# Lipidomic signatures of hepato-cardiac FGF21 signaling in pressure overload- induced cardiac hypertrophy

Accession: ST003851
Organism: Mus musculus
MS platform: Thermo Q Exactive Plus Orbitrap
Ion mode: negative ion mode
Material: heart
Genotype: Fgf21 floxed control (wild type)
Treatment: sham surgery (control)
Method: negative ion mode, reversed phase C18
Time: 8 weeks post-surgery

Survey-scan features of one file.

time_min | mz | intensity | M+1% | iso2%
2.83 | 298.1566 | 1.0e5 | - | -
2.83 | 194.8773 | 5.9e4 | - | -
2.83 | 321.0182 | 5.9e4 | - | -
2.90 | 218.8773 | 1.3e5 | - | -
2.95 | 184.8887 | 3.4e5 | - | -
2.95 | 161.8928 | 3.2e5 | - | -
2.95 | 366.8073 | 7.6e4 | - | -
2.95 | 211.8492 | 5.8e4 | - | -
2.97 | 176.8582 | 7.7e4 | - | -
3.02 | 492.3465 | 2.8e5 | 28 | -
3.04 | 210.8478 | 9.0e4 | - | -
3.05 | 218.8772 | 1.3e5 | - | -
3.07 | 854.5201 | 1.1e5 | 45 | -
3.12 | 184.8887 | 3.7e5 | - | -
3.12 | 839.4877 | 2.5e5 | 53 | -
3.13 | 176.8583 | 7.5e4 | - | -
3.13 | 293.1796 | 6.4e4 | - | -
3.14 | 161.8928 | 3.6e5 | - | -
3.17 | 218.8772 | 1.1e5 | - | -
3.18 | 219.8747 | 1.7e5 | - | -
3.19 | 815.4879 | 1.8e5 | 51 | -
3.21 | 178.9767 | 1.2e5 | - | -
3.24 | 171.8842 | 3.0e5 | - | -
3.24 | 176.8581 | 7.5e4 | - | -
3.25 | 161.8928 | 3.2e5 | - | -
3.26 | 178.8577 | 1.6e5 | - | -
3.26 | 210.8478 | 9.0e4 | - | -
3.26 | 192.8554 | 8.5e4 | - | -
3.30 | 201.8790 | 1.1e5 | - | -
3.33 | 161.8928 | 3.4e5 | - | -
3.33 | 882.5514 | 3.2e5 | 50 | 17
3.33 | 224.8706 | 6.3e4 | - | -
3.34 | 302.8653 | 9.3e4 | - | -
3.34 | 179.8560 | 6.5e4 | - | -
3.35 | 218.8772 | 1.7e5 | - | -
3.35 | 791.4879 | 1.3e5 | 47 | -
3.35 | 245.8159 | 8.3e4 | - | -
3.38 | 176.8582 | 7.7e4 | - | -
3.38 | 210.8478 | 6.7e4 | - | -
3.39 | 204.9395 | 3.5e5 | - | -
3.39 | 624.4251 | 3.1e5 | 34 | -
3.39 | 246.8948 | 7.3e4 | - | -
3.40 | 247.8921 | 1.7e5 | - | -
3.40 | 650.4411 | 9.1e4 | 60 | -
3.44 | 767.4876 | 1.1e5 | 45 | -
3.44 | 176.8583 | 8.0e4 | - | -
3.45 | 794.4986 | 1.6e5 | 51 | -
3.45 | 206.8500 | 8.3e4 | - | -
3.47 | 407.2479 | 2.7e5 | - | -
3.48 | 186.8870 | 2.6e5 | - | -
3.48 | 218.8773 | 1.4e5 | - | -
3.49 | 206.9719 | 1.4e5 | - | -
3.54 | 431.0162 | 6.1e4 | - | -
3.54 | 230.9879 | 5.8e4 | - | -
3.56 | 173.8813 | 1.1e5 | - | -
3.56 | 210.8479 | 8.4e4 | - | -
3.57 | 176.8581 | 7.1e4 | - | -
3.57 | 161.8882 | 7.0e4 | - | -
3.58 | 209.8798 | 8.0e4 | - | -
3.59 | 178.8577 | 1.9e5 | - | -
3.61 | 180.8585 | 2.4e5 | - | -
3.61 | 180.8549 | 6.3e4 | - | -
3.61 | 152.9101 | 6.2e4 | - | -
3.61 | 487.0208 | 5.8e4 | - | -
3.63 | 399.1849 | 3.3e5 | - | -
3.63 | 335.8567 | 2.7e5 | - | -
3.63 | 461.1446 | 2.2e5 | - | -
3.63 | 455.1461 | 1.4e5 | - | -
3.63 | 459.1436 | 1.2e5 | - | -
3.63 | 458.1453 | 1.1e5 | - | -
3.63 | 182.8606 | 1.1e5 | - | -
3.63 | 762.6010 | 9.9e4 | 46 | -
3.63 | 210.8479 | 9.0e4 | - | -
3.63 | 615.1022 | 8.8e4 | - | -
3.63 | 460.1456 | 8.7e4 | - | -
3.63 | 419.0331 | 6.6e4 | - | -
3.63 | 465.1753 | 6.1e4 | - | -
3.64 | 236.8415 | 1.1e5 | - | -
3.64 | 551.0339 | 5.9e4 | - | -
3.66 | 859.5885 | 2.1e5 | 73 | 26
3.66 | 301.8663 | 9.2e4 | - | -
3.66 | 245.0041 | 7.4e4 | - | -
3.67 | 746.6145 | 1.1e5 | - | -
3.67 | 725.6425 | 7.4e4 | - | -
3.68 | 176.8583 | 9.4e4 | - | -
3.68 | 293.1798 | 6.1e4 | - | -
3.68 | 228.8534 | 6.1e4 | - | -
3.69 | 247.8237 | 1.4e5 | - | -
3.69 | 218.8772 | 1.4e5 | - | -
3.69 | 870.5302 | 1.1e5 | 46 | -
3.73 | 161.8928 | 3.4e5 | - | -
3.73 | 206.8783 | 8.4e4 | - | -
3.76 | 778.5038 | 9.9e4 | - | -
3.76 | 337.8560 | 7.9e4 | - | -
3.77 | 161.8928 | 3.3e5 | - | -
3.78 | 326.1882 | 2.1e5 | - | -
3.78 | 207.8777 | 1.8e5 | - | -
3.78 | 180.9724 | 1.5e5 | - | -
3.80 | 332.8560 | 2.4e5 | - | -
3.80 | 178.8577 | 1.6e5 | - | -
